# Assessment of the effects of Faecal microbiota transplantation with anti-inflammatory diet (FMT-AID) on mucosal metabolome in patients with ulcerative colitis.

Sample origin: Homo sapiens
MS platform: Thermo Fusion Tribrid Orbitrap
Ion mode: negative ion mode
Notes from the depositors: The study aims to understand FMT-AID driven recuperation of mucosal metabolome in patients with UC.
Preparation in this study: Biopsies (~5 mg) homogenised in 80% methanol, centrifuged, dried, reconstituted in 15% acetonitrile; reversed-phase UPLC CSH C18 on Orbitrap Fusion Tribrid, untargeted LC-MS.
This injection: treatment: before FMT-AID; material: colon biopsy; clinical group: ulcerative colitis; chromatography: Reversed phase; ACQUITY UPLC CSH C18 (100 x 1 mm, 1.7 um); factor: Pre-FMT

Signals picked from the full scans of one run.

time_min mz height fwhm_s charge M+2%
0.14 112.985 1.1e6 33 - -
0.29 173.926 1.4e5 21 - -
0.32 117.928 2.1e5 23 - -
0.35 116.928 1.8e6 16 - -
0.38 144.923 1.8e5 20 - -
0.41 91.003 5.3e6 18 - -
0.44 116.928 1.8e6 9 - -
0.44 105.019 1.7e5 18 - -
0.47 115.921 2.4e5 20 - -
0.47 100.933 2.1e5 20 - -
0.49 275.906 2.4e5 7 - -
0.49 402.917 1.5e5 7 - -
0.52 158.978 4.9e6 7 1 14
0.52 174.956 1.4e6 20 - -
0.52 288.937 7.1e5 5 - -
0.52 159.979 6.3e5 7 1 -
0.52 130.983 5.2e5 7 1 12
0.52 227.967 1.9e5 7 1 -
0.52 132.923 1.4e5 11 - -
0.52 128.959 1.4e5 7 - -
0.55 226.966 1.7e6 9 1 14
0.55 294.954 7.6e5 7 - -
0.55 378.915 7.6e5 5 - -
0.55 362.941 5.7e5 7 - -
0.55 394.889 3.9e5 5 - -
0.58 248.961 2.6e6 7 - -
0.58 332.922 1.8e6 7 - -
0.58 316.948 9.0e5 7 - -
0.58 142.996 1.7e5 7 - -
0.61 112.985 1.5e7 9 1 1
0.61 128.959 5.2e6 7 - -
0.61 264.935 3.3e6 7 - -
0.61 280.908 2.0e6 5 - -
0.61 180.973 1.7e6 7 - -
0.61 196.947 9.5e5 5 - -
0.61 154.062 5.7e5 5 - -
0.61 130.958 3.9e5 5 - -
0.61 366.868 2.0e5 5 - -
0.64 173.104 1.3e6 7 - -
0.64 241.092 5.1e5 5 - -
0.64 257.064 2.3e5 16 - -
0.67 225.062 5.8e6 7 1 -
0.67 140.012 4.8e6 5 - -
0.67 118.051 3.7e6 7 - -
0.67 228.064 2.1e6 7 - -
0.67 131.046 1.9e6 7 - -
0.67 298.114 1.1e6 5 - -
0.67 168.043 6.7e5 7 - -
0.67 239.017 4.7e5 7 - -
0.67 74.025 3.8e5 7 - -
0.67 323.078 3.7e5 5 - -
0.67 127.051 3.6e5 5 - -
0.67 214.049 3.4e5 7 - -
0.70 146.046 8.9e7 5 1 1
0.70 218.031 1.7e7 5 - -
0.70 219.028 1.4e7 5 - -
0.70 124.007 1.4e7 7 1 6
0.70 262.038 1.2e7 5 - -
0.70 263.035 8.6e6 5 - -
0.70 217.035 8.2e6 5 1 -
0.70 261.042 7.5e6 5 - -
0.70 221.026 5.9e6 5 - -
0.70 220.030 5.5e6 5 - -
0.70 128.035 5.0e6 7 1 -
0.70 105.017 4.6e6 7 1 14
0.70 293.067 3.9e6 5 - -
0.70 177.019 3.6e6 5 - -
0.70 306.045 3.4e6 5 - -
0.70 174.024 2.9e6 5 1 88
0.70 175.020 2.8e6 5 - -
0.70 292.070 2.8e6 5 - -
0.70 305.049 2.5e6 5 - -
0.70 102.056 2.5e6 5 - -
0.70 260.046 2.4e6 5 - -
0.70 104.021 2.4e6 7 - -
0.70 216.038 2.0e6 5 - -
0.70 336.077 2.0e6 5 - -
0.70 307.042 1.9e6 5 - -
0.70 337.074 1.9e6 5 - -
0.70 179.056 1.8e6 9 1 -
0.70 205.052 1.6e6 7 - -
0.70 380.084 1.2e6 5 - -
0.70 133.033 1.1e6 7 - -
0.70 304.052 1.0e6 5 - -
0.70 150.026 9.7e5 5 - -
0.70 173.028 9.5e5 7 - -
0.70 249.021 9.3e5 7 - -
0.70 202.079 7.7e5 9 1 -
0.70 367.105 7.5e5 5 - -
0.70 335.081 6.7e5 5 - -
0.70 248.025 6.7e5 5 - -
0.70 249.059 6.6e5 5 - -
0.70 319.063 6.0e5 5 - -
0.70 320.075 5.7e5 7 - -
0.70 259.060 5.7e5 5 - -
0.70 379.088 5.1e5 5 - -
0.70 318.066 5.1e5 7 - -
0.70 144.047 5.0e5 9 - -
0.70 304.071 4.5e5 7 - -
0.70 192.035 3.9e5 5 - -
0.70 115.004 3.7e5 7 - -
0.70 131.013 3.7e5 5 - -
0.70 363.070 3.1e5 5 - -
0.70 147.043 3.1e5 5 - -
0.70 130.017 3.0e5 5 - -
0.70 149.024 2.6e5 5 - -
0.70 189.019 2.6e5 5 - -
0.70 161.045 2.5e5 9 - -
0.70 280.036 2.3e5 7 - -
0.70 113.024 2.1e5 9 - -
0.70 143.035 2.0e5 7 - -
0.70 114.020 2.0e5 7 - -
0.70 101.024 1.9e5 14 - -
0.70 131.082 1.8e5 11 - -
0.70 188.023 1.6e5 7 - -
0.70 173.538 1.5e5 9 - -
0.70 191.038 1.3e5 5 - -
0.73 96.969 5.9e6 5 - -
0.73 140.976 2.3e6 7 - -
0.73 285.019 1.2e6 5 - -
0.73 289.115 9.1e5 7 - -
0.73 165.977 8.4e5 5 - -
0.73 174.088 7.0e5 7 - -
0.73 160.935 6.7e5 9 - -
0.73 124.982 4.6e5 5 - -
0.73 139.980 4.4e5 5 - -
0.73 221.984 4.2e5 7 - -
0.73 237.989 3.8e5 9 - -
0.73 122.966 3.4e5 5 - -
0.73 362.073 3.1e5 7 - -
0.73 248.062 3.0e5 7 - -
0.73 119.035 2.3e5 11 - -
0.73 272.065 1.9e5 9 - -
0.73 279.039 1.8e5 7 - -
0.73 159.939 1.7e5 9 - -
0.73 204.942 1.4e5 7 - -
0.73 310.019 1.3e5 5 - -
0.73 179.015 1.2e5 7 - -
0.76 215.033 5.6e6 7 - -
0.76 80.975 2.4e6 7 - -
0.76 217.030 1.8e6 7 1 -
0.76 140.994 1.5e6 7 1 32
0.76 195.051 1.4e6 9 - -
0.76 244.023 1.3e6 7 - -
0.76 277.033 1.0e6 9 - -
0.76 387.115 9.6e5 9 1 -
0.76 139.997 7.3e5 7 - -
0.76 204.055 6.5e5 9 - -
0.76 165.040 4.7e5 11 - -
0.76 488.162 4.5e5 7 - -
0.76 217.016 3.8e5 7 - -
0.76 193.035 3.3e5 11 - -
0.76 341.109 2.8e5 7 - -
0.76 230.007 2.4e5 9 - -
0.76 447.072 2.2e5 7 - -
0.76 245.043 2.2e5 30 - -
0.76 387.092 1.8e5 7 - -
0.76 233.078 1.4e5 7 - -
0.76 175.042 1.3e5 5 - -
0.76 111.009 1.3e5 16 - -
0.76 161.026 1.2e5 9 - -
0.79 377.086 3.8e6 9 1 31
0.79 439.086 2.1e6 9 1 6
0.79 256.060 1.7e6 9 - -
0.79 135.030 1.2e6 9 - -
0.79 132.946 9.2e5 5 - -
0.79 88.040 7.8e5 12 - -
0.79 258.057 5.7e5 7 - -
0.79 166.039 5.6e5 5 - -
0.79 203.067 4.0e5 5 - -
0.79 185.022 3.6e5 7 - -
0.79 423.092 2.3e5 11 - -
0.79 260.089 2.1e5 7 - -
0.79 445.053 1.7e5 7 - -
0.79 299.104 1.3e5 9 - -
0.79 96.987 1.2e5 25 - -
0.79 266.088 1.1e5 7 - -
0.82 199.805 5.4e6 7 - -
0.82 91.004 3.1e6 28 - -
0.82 368.059 7.6e5 7 1 8
0.82 162.839 7.1e5 7 - -
0.82 160.842 6.9e5 7 - -
0.82 193.816 5.2e5 7 - -
0.82 318.060 4.9e5 9 - -
0.82 267.072 2.6e5 12 - -
0.82 164.836 2.2e5 7 - -
0.82 196.811 2.0e5 9 - -
0.82 466.036 1.5e5 7 - -
0.82 301.045 1.2e5 7 - -
0.82 423.993 1.2e5 7 - -
0.85 171.043 4.9e6 7 1 33
0.85 191.020 2.7e6 16 1 1
0.85 147.030 1.8e6 16 1 -
0.85 209.030 1.5e6 14 1 -
0.85 129.019 1.2e6 16 1 -
0.85 425.081 8.1e5 7 1 -
0.85 181.072 7.6e5 7 - -
0.85 142.975 7.1e5 21 - -
0.85 537.063 4.2e5 9 1 -
0.85 132.012 4.0e5 9 - -
0.85 523.058 3.7e5 7 - -
0.85 549.168 2.1e5 7 - -
0.85 333.059 2.1e5 25 - -
0.85 105.019 2.1e5 11 - -
0.85 344.076 1.8e5 16 1 31
0.85 229.990 1.7e5 5 - -
0.85 274.105 1.6e5 5 - -
0.85 419.068 1.3e5 11 - -
0.88 308.099 2.0e6 16 1 2
0.88 601.139 1.2e6 9 1 4
0.88 539.139 1.1e6 9 1 27
0.88 699.116 4.2e5 7 1 -
0.88 273.002 2.1e5 9 - -
0.88 291.012 2.1e5 9 - -
0.88 100.933 2.0e5 14 - -
0.88 361.018 1.5e5 9 - -
0.88 413.033 1.5e5 12 - -
0.88 427.054 1.3e5 9 1 -
0.88 401.057 1.3e5 9 - -
0.88 409.043 1.2e5 9 - -
0.91 96.969 9.5e6 25 - -
0.91 194.947 8.5e6 14 1 2
0.91 176.936 3.1e6 14 - -
0.91 292.924 3.0e6 12 - -
0.91 134.894 2.0e6 14 - -
0.91 78.959 1.2e6 32 - -
0.91 266.968 9.3e5 14 1 -
0.91 406.076 9.3e5 14 - -
0.91 288.997 9.0e5 12 1 2
0.91 307.007 8.8e5 12 1 3
0.91 289.033 4.7e5 28 1 -
0.91 326.989 3.2e5 14 - -
0.91 180.900 2.7e5 11 - -
0.91 390.901 2.3e5 11 - -
0.91 135.895 2.1e5 14 - -
0.91 387.010 2.1e5 14 1 -
0.91 216.929 2.1e5 12 - -
0.91 115.921 1.9e5 14 - -
0.91 504.053 1.7e5 12 - -
0.91 144.923 1.7e5 14 - -
0.91 162.957 1.6e5 12 - -
0.91 288.988 1.5e5 9 - -
0.91 568.129 1.3e5 12 1 -
0.94 259.023 5.0e6 32 1 2
0.94 357.000 2.8e6 16 1 3
0.94 132.946 2.4e6 21 - -
0.94 178.952 1.4e6 14 - -
0.94 168.991 8.8e5 32 1 -
0.94 134.943 7.9e5 25 - -
0.94 96.960 6.8e5 11 - -
0.94 196.895 6.5e5 12 - -
0.94 136.892 6.0e5 16 - -
0.94 229.012 5.3e5 32 1 -
0.94 276.929 4.8e5 12 - -
0.94 194.938 4.5e5 9 - -
0.94 454.976 4.4e5 12 1 -
0.94 160.941 3.2e5 16 - -
0.94 314.906 2.5e5 12 - -
0.94 364.945 2.4e5 12 - -
0.94 398.026 2.1e5 18 1 -
0.94 412.882 2.0e5 11 - -
0.94 519.053 1.9e5 14 1 -
0.94 266.959 1.7e5 11 - -
0.94 208.962 1.3e5 23 - -
0.97 429.021 1.4e5 14 - -
0.97 126.980 1.2e5 35 - -
1.00 275.022 3.2e6 5 1 -
1.00 230.991 1.3e6 7 1 -
1.00 274.025 7.6e5 5 - -
1.00 300.049 4.0e5 33 - -
1.00 297.015 2.5e5 39 1 -
1.00 116.951 2.1e5 28 - -
1.00 341.005 1.6e5 26 - -
1.00 133.031 1.6e5 5 - -
1.00 259.808 1.3e5 41 - -
1.02 133.014 2.6e7 9 1 1
1.02 80.975 3.6e6 32 1 19
1.02 115.004 1.6e6 9 1 -
1.02 393.044 5.0e5 7 1 6
1.02 110.985 3.9e5 37 - -
1.02 303.012 2.8e5 12 - -
1.02 252.973 2.2e5 7 - -
1.02 71.014 1.6e5 9 - -
1.02 289.018 1.6e5 7 - -
1.05 167.021 2.8e6 5 - -
1.05 275.089 2.7e6 10 1 -
1.05 183.016 5.1e5 10 1 -
1.05 146.046 5.0e5 7 - -
1.05 301.043 4.8e5 5 - -
1.05 132.997 1.5e5 9 - -
1.05 257.879 1.4e5 14 - -
1.05 133.017 1.4e5 9 - -
1.08 135.031 3.5e6 7 - -
1.08 111.020 1.1e6 9 - -
1.08 322.045 9.7e5 7 - -
1.08 231.032 9.5e5 9 - -
1.08 171.008 6.6e5 5 - -
1.08 264.998 4.9e5 5 - -
1.08 420.022 3.3e5 7 - -
1.08 230.036 2.3e5 11 1 -
1.08 90.028 2.0e5 34 - -
1.08 427.051 1.3e5 5 - -
1.08 350.109 1.3e5 7 - -
1.11 128.035 6.5e5 7 - -
1.14 151.026 1.8e6 9 1 -
1.14 249.003 2.7e5 11 - -
1.17 89.024 6.2e6 11 - -
1.17 187.042 4.9e5 18 1 -
1.17 197.022 2.3e5 42 1 -
1.17 186.046 1.2e5 18 - -
1.20 115.021 1.9e5 25 - -
1.23 279.039 2.2e6 19 1 32
1.23 199.038 1.2e6 46 1 1
1.23 341.039 7.2e5 19 1 2
1.23 243.062 2.7e5 23 1 -
1.23 325.045 1.6e5 12 1 -
1.26 243.813 2.0e5 35 - -
1.26 241.816 1.9e5 39 - -
1.29 91.004 3.3e6 21 - -
1.29 153.869 2.4e5 28 - -
1.29 155.866 1.4e5 30 - -
1.32 89.024 5.3e6 23 - -
1.32 187.001 3.2e5 28 1 -
1.38 133.014 4.4e6 7 - -
1.38 257.811 1.3e5 42 - -
1.41 96.969 3.8e6 21 - -
1.41 154.928 3.7e5 28 - -
1.49 213.889 3.1e5 27 - -
1.49 215.886 2.3e5 25 - -
1.49 146.983 1.3e5 25 - -
1.52 174.041 6.4e5 14 1 -
1.55 116.928 8.1e5 32 - -
1.55 322.045 2.6e5 16 1 -
1.58 80.975 1.5e6 9 - -
1.58 346.056 2.3e5 21 1 -
1.67 91.004 3.8e6 23 - -
1.67 193.816 2.8e5 32 - -
1.70 195.811 4.6e6 32 - -
1.70 199.805 2.7e6 32 1 22
1.70 128.035 9.9e5 9 - -
1.70 92.928 1.9e5 25 - -
1.70 215.869 1.4e5 23 - -
1.70 198.808 1.3e5 32 1 49
1.70 154.898 1.2e5 20 - -
1.73 197.808 5.7e6 32 - -
1.73 135.031 1.5e6 16 - -
1.73 167.021 8.5e5 12 1 -
1.73 94.925 1.3e5 28 - -
1.76 116.928 8.2e5 12 - -
1.79 164.927 1.5e5 25 - -
1.82 91.004 3.8e6 9 - -
1.82 135.031 2.6e6 9 1 -
1.82 205.840 5.0e5 32 1 93
1.82 171.008 2.6e5 18 1 30
1.85 209.834 1.6e5 28 - -
1.88 185.994 4.3e5 12 1 32
1.88 223.849 2.2e5 12 1 31
1.88 221.852 2.1e5 12 - -
1.88 164.012 1.8e5 12 1 30
1.88 264.074 1.5e5 14 1 -
1.91 288.877 6.6e5 11 1 99
1.91 257.819 2.9e5 18 - -
1.91 255.822 2.9e5 18 - -
1.91 292.871 2.0e5 11 - -
1.91 218.817 1.5e5 9 - -
1.91 220.814 1.5e5 9 - -
1.94 128.035 1.3e7 9 1 1
1.94 129.038 6.9e5 16 1 -
1.94 226.012 1.5e5 16 1 -
1.97 116.928 1.1e6 21 - -
1.97 191.020 9.9e5 28 1 2
1.97 279.060 3.3e5 11 1 -
1.97 257.078 3.2e5 12 1 -
1.97 289.937 1.3e5 30 1 -
2.00 128.035 1.3e7 16 1 1
2.00 91.003 4.1e6 7 - -
2.00 115.004 5.4e5 5 - -
2.00 196.023 4.9e5 16 1 -
2.00 117.019 4.7e5 7 - -
2.00 160.061 1.8e5 14 1 -
2.00 257.993 1.4e5 18 1 -
2.03 135.031 5.1e5 7 - -
2.03 372.105 2.3e5 14 1 -
2.03 275.018 1.2e5 69 - -
2.06 244.046 1.9e5 21 1 -
2.09 323.029 1.8e5 83 - -
2.12 117.019 2.1e6 9 - -
2.15 225.017 2.5e5 14 1 -
2.18 91.004 4.4e6 7 1 -
2.18 151.026 2.5e6 12 - -
2.18 115.004 2.4e6 9 1 1
2.18 71.014 1.8e5 27 - -
2.20 116.928 1.1e6 14 - -
2.20 182.991 2.2e5 28 1 -
2.20 73.029 1.2e5 18 - -
2.23 91.003 4.4e6 16 - -
2.23 115.004 2.5e6 18 1 1
2.26 117.019 2.0e6 9 1 1
2.26 89.024 1.7e6 9 - -
2.29 151.026 3.8e6 9 1 1
